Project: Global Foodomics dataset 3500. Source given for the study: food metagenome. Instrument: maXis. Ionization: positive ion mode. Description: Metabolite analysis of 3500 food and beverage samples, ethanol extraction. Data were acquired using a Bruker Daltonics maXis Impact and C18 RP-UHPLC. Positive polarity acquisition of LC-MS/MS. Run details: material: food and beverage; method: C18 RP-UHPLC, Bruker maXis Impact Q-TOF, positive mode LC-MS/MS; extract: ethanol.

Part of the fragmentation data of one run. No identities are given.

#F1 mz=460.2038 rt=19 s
113.036:7% 118.089:14% 119.050:8% 123.045:23% 136.077:91% 147.046:12% 165.056:100% 166.061:7% 182.082:78% 183.089:6%

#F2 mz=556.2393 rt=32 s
120.082:100% 121.086:7% 131.051:4% 149.061:8% 166.088:99% 167.091:10% 181.087:5% 211.098:8%

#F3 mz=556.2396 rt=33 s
103.055:2% 120.082:100% 121.085:9% 131.050:3% 149.061:5% 166.088:91% 167.075:8% 167.089:10% 181.088:4% 211.098:7%

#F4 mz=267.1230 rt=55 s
109.102:4% 119.051:7% 123.082:5% 136.067:6% 145.102:3% 147.046:100% 148.047:12% 204.102:16% 206.122:6% 221.117:3%

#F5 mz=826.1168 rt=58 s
146.063:2% 188.072:34% 189.076:3% 205.099:11% 622.029:100% 623.032:15%

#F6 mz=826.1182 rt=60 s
188.072:33% 189.075:5% 205.099:13% 622.029:100% 623.035:13%

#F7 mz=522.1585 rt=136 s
130.066:3% 163.044:5% 216.968:3% 347.093:3% 360.107:10% 465.188:2% 522.158:100%

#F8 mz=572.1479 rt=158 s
145.031:31% 177.056:100% 178.058:15% 345.064:4% 389.052:6% 391.106:6% 407.064:10% 409.115:6% 425.074:6% 443.088:12%

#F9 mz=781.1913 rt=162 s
177.056:9% 239.030:18% 391.103:7% 395.071:8% 409.111:11% 410.114:7% 413.084:100% 413.139:8% 414.080:9% 603.212:7%

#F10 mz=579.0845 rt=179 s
167.071:27% 247.097:19% 315.087:52% 316.092:17% 330.111:100% 331.113:36% 343.120:33% 351.126:26% 383.150:57% 409.111:26%

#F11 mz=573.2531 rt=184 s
132.104:5% 145.028:5% 149.066:4% 167.146:4% 177.055:15% 231.178:4% 347.098:7% 571.164:16% 571.227:5% 573.252:100%

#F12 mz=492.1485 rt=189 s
85.028:1% 130.066:2% 177.057:2% 317.088:3% 318.086:1% 360.106:11% 361.108:2% 376.070:2% 394.088:1% 492.148:100%

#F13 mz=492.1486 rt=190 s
95.051:3% 177.056:4% 179.073:3% 205.048:28% 206.055:4% 266.078:8% 270.079:3% 317.082:3% 360.103:11% 492.148:100%

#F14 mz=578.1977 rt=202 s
140.071:11% 150.057:6% 157.078:21% 203.083:100% 204.088:14% 214.071:7% 325.120:20% 326.122:5% 342.147:35% 343.151:10%

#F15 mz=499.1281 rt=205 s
167.072:44% 217.087:40% 247.099:21% 315.088:81% 316.093:28% 330.111:100% 331.119:28% 343.120:38% 351.125:25% 383.151:50%

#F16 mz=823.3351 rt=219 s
167.068:2% 203.055:13% 205.087:3% 221.119:5% 222.121:3% 423.164:100% 424.166:23% 425.175:4%

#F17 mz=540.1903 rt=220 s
121.066:13% 149.061:59% 150.065:5% 153.092:20% 177.056:54% 178.060:7% 181.087:40% 209.083:100% 210.086:12% 223.045:9%

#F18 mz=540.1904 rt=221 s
93.035:7% 121.066:17% 149.061:58% 150.064:8% 153.092:21% 177.056:56% 181.088:50% 209.083:100% 210.086:12% 223.044:9%

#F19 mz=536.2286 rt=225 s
349.072:42% 379.082:100% 391.083:81% 409.094:80% 427.102:40% 433.093:56% 451.103:45% 463.103:42% 481.114:70% 499.125:42%

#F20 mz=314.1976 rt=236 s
105.072:5% 133.104:5% 137.063:4% 147.117:4% 149.096:4% 236.164:5% 254.177:100% 255.180:15% 296.185:11% 314.197:68%

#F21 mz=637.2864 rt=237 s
129.057:9% 177.092:7% 189.092:100% 190.096:10% 191.108:9% 207.103:78% 208.107:7% 301.074:8% 315.136:58% 316.137:9%

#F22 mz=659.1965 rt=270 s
177.057:3% 181.088:3% 207.068:3% 209.082:3% 329.068:13% 331.083:100% 332.087:17% 333.087:4% 497.143:31% 498.148:5%

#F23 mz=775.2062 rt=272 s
127.038:5% 207.066:20% 208.069:6% 329.066:10% 331.084:100% 332.087:23% 527.154:51% 528.155:12% 578.119:8% 773.494:10%

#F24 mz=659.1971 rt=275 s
127.036:2% 149.063:2% 329.067:32% 330.070:7% 331.083:100% 332.087:20% 333.087:5% 497.144:12% 498.150:4%

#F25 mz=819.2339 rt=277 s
109.030:42% 127.041:100% 169.052:27% 187.061:28% 207.067:25% 229.071:32% 323.093:77% 331.084:24% 340.096:39% 449.121:16%

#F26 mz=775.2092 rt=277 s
181.087:9% 207.066:25% 329.069:18% 331.084:100% 332.085:20% 357.161:7% 469.116:18% 470.112:7% 527.152:25% 528.153:12%

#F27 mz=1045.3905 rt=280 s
147.047:9% 175.043:11% 207.066:100% 208.071:12% 351.112:21% 357.146:14% 369.120:65% 370.121:11% 627.245:18% 995.361:18%

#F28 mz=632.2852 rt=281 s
162.023:30% 179.049:33% 233.062:20% 293.213:40% 308.091:20% 357.150:20% 364.196:47% 467.225:35% 485.232:100% 486.237:23%

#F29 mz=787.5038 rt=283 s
127.039:6% 167.072:9% 181.050:6% 201.129:5% 207.065:18% 209.079:7% 211.097:8% 331.080:5% 369.126:5% 787.505:100%

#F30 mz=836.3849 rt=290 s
329.069:11% 527.279:100% 528.282:30% 529.271:9% 599.298:13% 656.326:10% 674.331:37% 675.333:15% 676.331:10% 836.384:18%
